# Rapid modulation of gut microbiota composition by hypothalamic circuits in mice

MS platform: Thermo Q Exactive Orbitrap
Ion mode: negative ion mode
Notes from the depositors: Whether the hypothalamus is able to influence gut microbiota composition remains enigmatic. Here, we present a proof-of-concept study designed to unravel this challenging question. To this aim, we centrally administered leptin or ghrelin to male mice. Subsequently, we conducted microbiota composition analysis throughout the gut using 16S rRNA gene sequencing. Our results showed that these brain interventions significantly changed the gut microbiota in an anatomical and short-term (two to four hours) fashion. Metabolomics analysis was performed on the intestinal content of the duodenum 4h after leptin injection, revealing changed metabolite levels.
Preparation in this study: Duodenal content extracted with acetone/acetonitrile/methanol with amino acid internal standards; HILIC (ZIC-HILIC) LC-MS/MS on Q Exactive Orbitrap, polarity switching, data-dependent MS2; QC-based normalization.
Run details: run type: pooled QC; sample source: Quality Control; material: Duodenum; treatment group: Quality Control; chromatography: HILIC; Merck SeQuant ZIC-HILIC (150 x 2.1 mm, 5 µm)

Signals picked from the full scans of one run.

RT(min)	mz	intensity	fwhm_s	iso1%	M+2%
15.74	164.837	1.4e5	26	-	-
15.74	381.190	1.3e5	19	-	-
15.74	214.880	1.1e5	51	-	-
15.74	102.958	9.4e4	48	-	-
15.74	164.958	6.8e4	51	-	-
15.74	158.848	3.8e4	19	-	-
15.74	213.125	2.7e4	19	-	-
15.79	253.131	7.0e5	13	-	-
15.79	187.862	4.4e5	51	-	-
15.79	162.840	4.3e5	29	-	-
15.79	129.977	3.5e5	52	-	-
15.79	157.977	1.4e5	45	-	-
15.79	174.003	1.0e5	42	-	-
15.79	160.977	8.3e4	45	-	-
15.79	130.063	7.3e4	74	-	-
15.79	372.226	6.3e4	16	-	-
15.79	236.005	4.4e4	119	-	-
15.79	188.934	3.8e4	170	-	-
15.79	240.911	3.4e4	48	-	-
15.85	160.843	4.6e5	48	-	-
15.85	340.162	1.4e5	10	-	-
15.85	208.935	7.2e4	35	-	-
15.85	386.241	6.6e4	13	-	-
15.85	175.970	5.2e4	39	-	-
15.85	210.932	4.6e4	29	-	-
15.85	327.095	2.9e4	26	-	-
15.90	71.014	2.4e5	151	-	-
15.90	345.214	1.8e5	13	-	-
15.90	191.856	7.1e4	29	-	-
15.90	207.919	4.8e4	48	-	-
15.90	211.914	2.8e4	26	-	-
15.95	158.980	5.0e5	58	19	-
15.95	539.283	9.6e4	13	-	-
15.95	197.964	7.3e4	58	-	-
15.95	121.945	6.9e4	42	-	-
15.95	116.908	3.9e4	19	-	-
15.95	159.880	3.7e4	26	-	-
16.01	258.182	5.6e5	13	-	-
16.01	148.971	3.9e4	42	-	-
16.01	167.047	2.7e4	74	-	-
16.06	257.071	4.9e5	13	-	-
16.06	297.113	3.2e4	23	-	-
16.12	148.045	2.3e5	32	-	-
16.12	154.058	1.7e5	16	-	-
16.12	154.057	1.3e5	16	-	-
16.12	137.036	9.5e4	13	-	-
16.12	136.053	5.0e4	42	-	-
16.12	135.046	3.5e4	29	-	-
16.12	154.014	3.2e4	16	-	-
16.12	143.072	3.0e4	23	-	-
16.17	318.143	6.4e5	13	-	-
16.17	226.070	5.9e5	16	-	-
16.17	222.050	4.0e5	23	8	-
16.17	331.113	3.5e5	13	-	-
16.17	239.040	3.0e5	23	-	-
16.17	190.040	2.5e5	13	-	-
16.17	162.071	2.2e5	13	-	-
16.17	155.060	2.1e5	13	-	-
16.17	340.125	1.6e5	13	-	-
16.17	212.021	1.0e5	19	-	-
16.17	248.051	9.4e4	16	-	-
16.17	162.078	8.8e4	19	-	-
16.17	253.987	8.0e4	19	-	-
16.17	252.039	7.5e4	13	-	-
16.17	199.051	7.0e4	13	-	-
16.17	268.055	6.1e4	13	-	-
16.17	246.988	5.2e4	138	-	-
16.17	282.005	5.1e4	13	-	-
16.17	208.055	3.8e4	192	-	-
16.17	221.032	2.6e4	13	-	-
16.22	231.061	1.1e5	19	-	-
16.22	136.036	9.6e4	61	-	-
16.22	294.990	7.6e4	13	-	-
16.22	159.067	4.6e4	209	-	-
16.22	238.024	4.3e4	16	-	-
16.22	185.057	3.7e4	22	-	-
16.22	274.022	3.6e4	26	-	-
16.22	277.122	3.4e4	19	-	-
16.28	91.028	4.0e5	26	-	-
16.28	182.998	1.3e5	74	-	-
16.28	290.037	4.9e4	19	-	-
16.28	312.929	3.5e4	32	-	-
16.28	116.908	3.3e4	29	-	-
16.28	220.963	3.1e4	32	-	-
16.33	90.980	3.6e5	16	-	-
16.33	134.866	1.4e5	16	-	-
16.33	248.922	1.1e5	16	-	-
16.33	135.972	6.8e4	61	-	-
16.38	129.040	2.4e5	32	-	-
16.38	91.015	1.3e5	19	-	-
16.38	313.239	9.7e4	45	-	-
16.38	229.156	5.0e4	55	-	-
16.38	141.032	4.9e4	74	-	-
16.38	200.093	3.2e4	35	-	-
16.44	82.947	5.1e4	132	-	-
16.44	129.032	4.6e4	58	-	-
16.44	196.055	3.3e4	23	-	-
16.44	183.055	3.0e4	55	-	-
16.49	219.110	8.7e5	13	-	-
16.49	131.084	5.7e5	16	-	-
16.49	183.113	4.8e5	16	-	-
16.49	533.104	3.5e5	16	19	-
16.49	393.221	2.8e5	13	-	-
16.49	345.214	1.6e5	16	-	-
16.49	174.102	1.3e5	19	-	-
16.49	209.082	1.2e5	13	-	-
16.49	258.082	1.0e5	19	-	-
16.49	309.079	5.4e4	16	-	-
16.54	241.092	4.7e5	16	-	-
16.54	68.996	3.9e5	48	-	-
16.54	236.100	2.2e5	16	-	-
16.54	148.045	1.9e5	26	-	-
16.54	386.241	9.2e4	29	-	-
16.54	276.139	6.3e4	19	-	-
16.54	91.991	5.0e4	48	-	-
16.54	110.987	3.5e4	77	-	-
16.60	168.079	8.8e4	16	-	-
16.60	373.221	7.4e4	13	-	-
16.60	272.172	7.1e4	22	-	-
16.60	235.926	4.2e4	38	-	-
16.60	125.001	3.0e4	35	-	-
16.65	91.027	4.3e5	71	-	-
16.65	102.021	2.3e5	19	-	-
16.65	142.052	2.2e5	26	-	-
16.65	109.042	1.3e5	71	-	-
16.65	187.098	7.9e4	16	-	-
16.65	98.026	4.8e4	45	-	-
16.65	160.041	3.8e4	35	-	-
16.65	174.042	3.7e4	55	-	-
16.70	255.110	4.7e5	13	-	-
16.70	182.982	1.4e5	71	-	-
16.70	125.026	8.0e4	22	-	-
16.70	573.210	7.3e4	16	-	-
16.70	114.021	4.8e4	32	-	-
16.70	666.163	3.4e4	35	-	-
16.70	178.052	2.0e4	29	-	-
16.76	160.843	3.4e5	13	-	-
16.76	162.840	3.3e5	13	-	-
16.76	187.862	3.2e5	13	-	-
16.76	189.859	2.6e5	13	-	-
16.76	164.837	8.4e4	13	-	-
16.76	132.068	7.0e4	23	-	-
16.76	315.204	6.4e4	13	-	-
16.76	135.052	4.6e4	74	-	-
16.76	185.057	3.8e4	39	-	-
16.76	271.228	3.3e4	51	-	-
16.76	146.066	2.8e4	23	-	-
16.81	288.095	2.0e5	16	-	-
16.81	568.310	1.2e5	19	-	-
16.81	142.976	3.7e4	87	-	-
16.87	91.028	2.8e5	13	-	-
16.87	345.215	1.2e5	23	-	-
16.87	283.105	9.5e4	13	-	-
16.87	142.983	7.7e4	35	-	-
16.87	107.995	5.5e4	64	-	-
16.87	217.992	5.1e4	26	-	-
16.87	112.042	3.7e4	32	-	-
16.92	235.954	5.4e5	26	-	-
16.92	218.965	1.6e5	250	-	-
16.92	185.013	1.2e5	23	-	-
16.92	172.959	1.1e5	26	-	-
16.92	210.932	7.3e4	16	-	-
16.92	141.021	4.5e4	67	-	-
16.92	140.013	3.9e4	93	-	-
16.92	134.001	3.8e4	119	-	-
16.92	183.005	3.3e4	29	-	-
16.92	138.032	2.9e4	19	-	-
16.92	196.055	2.3e4	19	-	-
16.97	145.099	6.1e5	16	-	-
16.97	291.028	1.1e5	16	-	-
16.97	94.973	7.3e4	196	-	-
16.97	237.950	4.9e4	135	-	-
16.97	255.029	3.1e4	23	-	-
16.97	73.971	3.0e4	55	-	-
17.03	90.982	2.8e5	32	-	-
17.03	244.167	1.6e5	16	-	-
17.03	114.991	5.1e4	55	-	-
17.03	262.989	4.0e4	19	-	-
17.03	61.990	3.6e4	48	-	-
17.03	159.062	2.9e4	19	-	-
17.03	171.007	2.7e4	26	-	-
17.08	164.958	6.1e4	58	-	-
17.13	225.100	4.9e5	13	-	-
17.13	118.905	3.5e4	64	-	-
17.13	156.068	2.4e4	19	-	-
17.19	90.981	4.1e5	22	-	-
17.19	88.041	1.3e5	22	-	-
17.19	154.059	7.3e4	32	-	-
17.24	255.110	5.3e5	16	-	-
17.24	148.045	2.8e5	38	-	-
17.24	228.999	2.0e5	19	-	-
17.24	318.105	8.8e4	13	-	-
17.24	88.989	4.5e4	26	-	-
17.24	73.030	3.5e4	135	-	-
17.29	162.983	5.3e4	71	-	-
17.29	164.949	5.0e4	138	-	-
17.29	343.199	4.6e4	19	-	-
17.29	217.120	3.1e4	48	-	-
17.29	277.012	2.7e4	22	-	-
17.35	90.994	1.4e5	48	-	-
17.35	181.939	6.9e4	80	-	-
17.35	96.010	6.7e4	231	-	-
17.35	188.934	5.5e4	67	-	-
17.35	91.991	5.0e4	22	-	-
17.35	233.931	3.7e4	19	-	-
17.35	197.023	3.6e4	38	-	-
17.35	227.078	3.0e4	13	-	-
17.40	182.997	1.3e5	51	-	-
17.40	146.066	4.0e4	26	-	-
17.45	139.005	4.7e4	106	-	-
17.45	248.887	3.1e4	22	-	-
17.45	162.895	2.9e4	29	-	-
17.51	104.955	4.9e4	55	-	-
17.51	116.908	4.0e4	61	-	-
17.51	249.942	3.2e4	35	-	-
17.51	292.987	3.0e4	26	-	-
17.51	243.010	2.9e4	77	-	-
17.51	158.047	2.1e4	26	-	-
17.56	68.996	3.9e5	45	-	-
17.56	66.010	8.5e4	234	-	-
17.56	90.987	8.2e4	45	-	-
17.56	308.161	5.2e4	13	-	-
17.56	119.055	4.4e4	67	-	-
17.56	162.057	4.1e4	132	-	-
17.56	84.010	3.8e4	19	-	-
17.56	73.971	3.2e4	48	-	-
17.56	283.264	2.7e4	42	-	-
17.56	221.903	2.2e4	32	-	-
17.61	91.027	3.6e5	10	-	-
17.61	282.121	2.1e5	13	-	-
17.61	182.983	1.5e5	19	-	-
17.61	127.053	4.1e4	32	-	-
17.61	243.062	4.0e4	157	-	-
17.61	220.963	3.9e4	55	-	-
17.61	192.068	3.6e4	116	-	-
17.61	174.042	3.5e4	45	-	-
17.61	297.244	2.5e4	32	-	-
17.67	268.105	2.7e5	19	-	-
17.67	403.307	7.9e4	77	-	-
17.67	331.101	5.4e4	16	-	-
17.67	84.944	3.9e4	112	-	-
17.67	146.925	3.7e4	132	-	-
17.67	113.050	3.0e4	29	-	-
17.67	156.068	2.7e4	22	-	-
17.72	211.084	2.5e5	22	-	-
17.72	248.922	1.5e5	147	-	-
17.72	182.998	1.4e5	71	-	-
17.72	254.015	8.6e4	54	-	-
17.72	274.079	7.1e4	16	-	-
17.72	325.239	5.6e4	135	-	-
17.72	82.947	5.4e4	87	-	-
17.72	163.074	3.3e4	19	-	-
17.72	255.233	3.2e4	38	-	-
17.77	241.094	2.6e5	22	-	-
17.77	224.042	5.1e4	151	-	-
17.77	84.991	5.1e4	83	-	-
17.77	114.991	4.1e4	19	-	-
17.77	173.058	3.4e4	55	-	-
17.77	126.906	3.1e4	39	-	-
17.77	306.076	2.9e4	35	-	-
17.83	157.977	1.7e5	234	-	-
17.83	176.918	1.0e5	13	-	-
17.83	304.089	5.5e4	19	-	-
17.83	137.047	4.5e4	67	-	-
17.88	121.031	2.0e5	382	-	-
17.88	168.888	4.6e4	29	-	-
17.88	310.932	3.8e4	83	-	-
17.88	143.072	3.6e4	42	-	-
17.88	160.063	3.4e4	51	-	-
17.88	138.861	2.9e4	19	-	-
17.93	91.028	4.1e5	35	-	-
17.93	244.142	2.4e5	13	-	-
17.93	90.980	2.4e5	16	-	-
17.93	148.045	1.8e5	32	-	-
17.93	453.305	5.9e4	58	-	-
17.93	114.057	5.9e4	26	-	-
17.93	146.973	5.6e4	42	-	-
17.93	88.989	5.4e4	23	-	-
17.93	295.228	5.2e4	106	-	-
17.93	154.059	4.7e4	26	-	-
17.93	213.911	4.3e4	77	-	-
17.93	153.032	4.2e4	61	-	-
17.93	326.903	4.0e4	42	-	-
17.93	255.822	3.7e4	48	-	-
17.93	84.010	2.8e4	19	-	-
17.93	184.073	2.5e4	39	-	-
17.99	91.023	6.6e4	26	-	-
17.99	342.141	5.6e4	19	-	-
17.99	238.932	3.7e4	29	-	-
17.99	226.997	3.6e4	61	-	-
17.99	122.896	3.6e4	16	-	-
17.99	243.899	3.6e4	32	-	-
17.99	257.819	3.3e4	38	-	-
18.04	132.068	5.5e4	170	-	-
18.04	317.183	5.4e4	23	-	-
18.04	235.926	4.8e4	83	-	-
18.04	245.054	3.4e4	39	-	-
18.04	343.894	2.9e4	32	-	-
18.10	75.009	5.3e5	453	-	-
18.10	90.981	4.0e5	42	-	-
18.10	274.152	2.8e5	16	-	-
18.10	347.194	1.6e5	13	-	-
18.10	83.026	1.3e5	228	-	-
18.10	154.999	3.1e4	26	-	-
18.15	90.986	5.5e4	19	-	-
18.15	69.009	4.8e4	103	-	-
18.15	221.903	3.5e4	23	-	-
18.20	303.167	8.2e4	13	-	-
18.20	450.287	4.6e4	42	-	-
18.20	304.236	4.2e4	64	-	-
18.20	265.950	3.9e4	51	-	-
18.20	112.042	3.2e4	19	-	-
18.26	216.136	3.4e5	16	-	-
18.26	182.998	1.2e5	119	-	-
18.26	163.041	4.0e4	19	-	-
18.26	90.967	3.0e4	19	-	-
18.31	187.099	4.3e4	67	-	-
18.36	90.997	2.3e5	16	-	-
18.36	172.099	3.2e4	138	-	-
18.36	165.076	2.4e4	35	-	-
18.42	309.142	1.3e5	13	-	-
18.42	229.006	9.6e4	106	-	-
18.42	134.001	3.5e4	19	-	-
18.47	246.146	5.9e5	16	13	-
18.47	90.992	1.3e5	26	-	-
18.47	570.228	1.0e5	16	-	-
18.47	314.133	7.1e4	13	-	-
18.47	135.052	3.7e4	45	-	-
18.52	169.063	3.3e4	42	-	-
18.58	260.136	2.8e5	13	-	-
18.58	202.121	1.5e5	19	-	-
18.58	243.062	5.5e4	32	-	-
18.63	148.045	1.6e5	45	-	-
18.63	173.058	4.6e4	42	-	-
18.63	116.908	3.8e4	42	-	-
18.63	62.985	3.5e4	51	-	-
18.63	160.041	2.9e4	22	-	-
18.68	119.055	3.8e4	32	-	-
18.74	68.996	3.3e5	42	-	-
18.74	83.026	1.3e5	51	-	-
18.74	216.136	7.7e4	16	-	-
18.74	236.005	5.8e4	96	-	-
18.74	213.911	4.9e4	93	-	-
18.74	175.970	3.2e4	32	-	-
18.79	159.067	4.5e4	48	-	-
18.84	627.251	4.9e4	22	-	-
18.84	260.916	2.3e4	35	-	-
18.90	82.947	6.0e4	38	-	-
18.90	152.997	2.9e4	48	-	-
18.95	232.131	2.8e5	13	-	-
18.95	235.926	4.0e4	42	-	-
18.95	132.955	3.1e4	32	-	-
18.95	343.894	2.8e4	26	-	-
18.95	220.963	2.6e4	19	-	-
19.00	162.057	4.6e4	42	-	-
19.00	90.911	4.1e4	35	-	-
19.00	209.920	3.7e4	42	-	-
19.06	225.927	3.5e4	26	-	-
19.11	91.028	2.7e5	26	-	-
19.11	182.999	1.2e5	26	-	-
19.11	153.032	3.8e4	26	-	-
19.16	68.994	4.5e4	86	-	-
19.22	130.062	3.7e4	35	-	-
19.22	156.068	3.3e4	42	-	-
19.27	91.028	4.5e5	54	-	-
19.27	170.834	4.0e5	19	-	-
19.27	168.837	2.8e5	19	-	-
19.27	180.974	1.9e5	109	-	-
19.27	197.853	1.6e5	19	-	-
19.27	172.831	1.6e5	22	-	-
19.27	195.856	1.2e5	19	-	-
19.27	174.830	1.1e5	16	-	-
19.27	159.973	8.6e4	38	-	-
19.27	313.098	7.3e4	80	-	-
19.27	199.851	7.0e4	22	-	-
19.27	178.921	5.1e4	83	-	-
19.27	114.991	4.6e4	45	-	-
19.27	88.004	4.5e4	29	-	-
19.27	172.986	4.4e4	42	-	-
19.27	143.036	4.3e4	42	-	-
19.27	187.935	3.0e4	19	-	-
19.32	68.996	3.0e5	26	-	-
19.32	91.015	1.6e5	26	-	-
19.32	225.000	8.0e4	61	-	-
19.32	73.971	3.8e4	99	-	-
19.32	206.922	3.5e4	38	-	-
19.38	104.955	6.7e4	257	-	-
19.38	84.010	3.4e4	51	-	-
19.38	297.113	2.8e4	38	-	-
19.43	90.981	4.6e5	58	-	-
19.43	135.922	5.1e4	61	-	-
19.43	157.884	4.8e4	80	-	-
19.43	135.972	4.5e4	35	-	-
19.43	82.947	4.4e4	32	-	-
19.43	135.052	3.4e4	67	-	-
19.48	165.838	4.2e4	51	-	-
19.54	186.898	1.7e5	80	-	-
19.54	162.941	1.0e5	112	-	-
19.59	91.991	7.6e4	54	-	-
19.59	227.078	3.7e4	26	-	-
